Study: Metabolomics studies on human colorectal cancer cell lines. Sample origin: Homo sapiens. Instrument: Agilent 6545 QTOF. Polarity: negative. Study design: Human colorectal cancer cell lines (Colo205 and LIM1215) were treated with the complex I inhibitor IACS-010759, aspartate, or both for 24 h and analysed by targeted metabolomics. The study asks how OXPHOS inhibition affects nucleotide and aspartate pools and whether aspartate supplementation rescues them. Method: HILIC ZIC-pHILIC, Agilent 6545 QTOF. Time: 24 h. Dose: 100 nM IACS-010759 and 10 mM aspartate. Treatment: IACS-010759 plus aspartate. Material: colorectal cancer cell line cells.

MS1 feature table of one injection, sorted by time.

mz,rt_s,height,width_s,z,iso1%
353.048,222,4.5e3,18,-,-
269.159,222,4.3e3,14,-,-
733.493,222,2.9e3,27,-,-
331.195,222,2.8e3,7,-,-
524.297,222,2.7e3,48,-,-
269.139,222,8.9e3,24,-,-
394.997,222,6.2e3,14,-,-
808.593,222,5.2e3,41,-,-
599.318,222,2.8e3,39,-,-
321.169,222,2.6e3,23,-,-
298.160,222,2.6e3,4,-,-
477.341,222,2.5e3,37,-,-
341.159,223,6.6e3,25,-,-
341.191,223,4.4e3,42,-,-
441.334,223,4.2e3,24,-,-
289.201,223,2.9e3,11,-,-
370.354,224,6.8e3,20,-,-
894.943,224,5.2e3,121,-,-
171.139,224,4.8e3,16,-,-
193.100,224,4.6e3,16,-,-
342.303,224,2.5e3,5,-,-
380.976,224,6.6e3,95,-,-
794.950,224,5.6e3,108,-,-
221.172,224,5.4e3,18,-,-
335.220,224,5.0e3,28,-,-
295.002,224,3.2e3,8,-,-
329.267,224,2.9e3,9,-,-
212.165,224,2.8e3,46,-,-
335.243,224,2.6e3,9,-,-
845.610,224,2.5e3,10,-,-
349.200,224,2.2e3,5,-,-
717.556,225,7.7e3,6,-,-
331.000,225,3.9e3,27,-,-
343.172,225,2.5e3,11,-,-
433.331,226,2.6e3,15,-,-
217.144,226,5.1e3,22,-,-
740.520,226,3.8e3,9,-,-
329.242,226,3.7e3,7,-,-
474.311,227,7.2e3,16,-,-
359.206,227,4.0e3,28,-,-
331.187,227,3.7e3,12,-,-
330.191,227,2.4e3,5,-,-
294.199,228,4.9e3,20,-,-
259.155,228,2.3e3,7,-,-
227.128,228,3.0e3,32,-,-
337.226,228,2.4e3,5,-,-
535.286,228,2.4e3,3,-,-
556.322,228,2.4e3,5,-,-
337.165,228,2.2e3,7,-,-
644.959,229,7.5e3,103,-,-
255.123,229,3.7e3,46,-,-
250.979,229,3.0e3,39,-,-
342.227,229,2.5e3,6,-,-
78.959,229,2.4e3,7,-,-
359.231,229,2.3e3,6,-,-
326.051,229,2.3e3,5,-,-
270.208,230,9.1e3,18,-,-
283.153,230,2.3e3,13,-,-
427.317,230,2.2e3,12,-,-
329.191,230,8.3e3,30,1,30
253.144,230,4.9e3,24,-,-
157.139,230,4.8e3,22,-,-
253.163,230,2.9e3,12,-,-
157.123,231,1.0e4,19,-,-
270.227,231,4.2e3,10,-,-
269.171,231,2.8e3,4,-,-
689.525,231,2.3e3,11,-,-
287.221,231,2.2e3,5,-,-
209.111,232,9.6e3,18,-,-
741.580,232,3.1e3,18,-,-
359.237,232,2.3e3,8,-,-
740.528,233,3.1e3,5,1,69
413.301,233,2.3e3,16,-,-
430.995,233,2.2e3,11,-,-
313.177,233,9.0e3,6,-,-
478.319,233,4.0e3,11,-,-
262.988,233,3.2e3,48,-,-
299.194,233,3.0e3,5,-,-
317.171,233,2.5e3,7,-,-
733.484,233,2.3e3,7,-,-
226.181,234,8.5e3,39,-,-
226.198,234,4.2e3,39,-,-
273.190,234,2.8e3,5,-,-
315.214,234,2.7e3,7,-,-
285.168,234,2.7e3,4,-,-
241.163,234,2.5e3,27,-,-
333.206,234,2.5e3,16,-,-
262.145,234,2.4e3,8,-,-
315.174,235,4.9e3,17,-,-
265.168,235,4.6e3,10,-,-
300.180,235,2.4e3,5,-,-
345.191,235,7.1e3,26,-,-
245.139,235,4.6e3,24,-,-
223.188,235,3.2e3,32,-,-
416.111,235,2.2e3,18,-,-
231.004,236,7.5e3,110,-,-
394.998,236,5.3e3,4,-,-
203.128,236,5.2e3,18,-,-
444.995,237,5.8e3,16,-,-
347.202,237,2.3e3,9,-,-
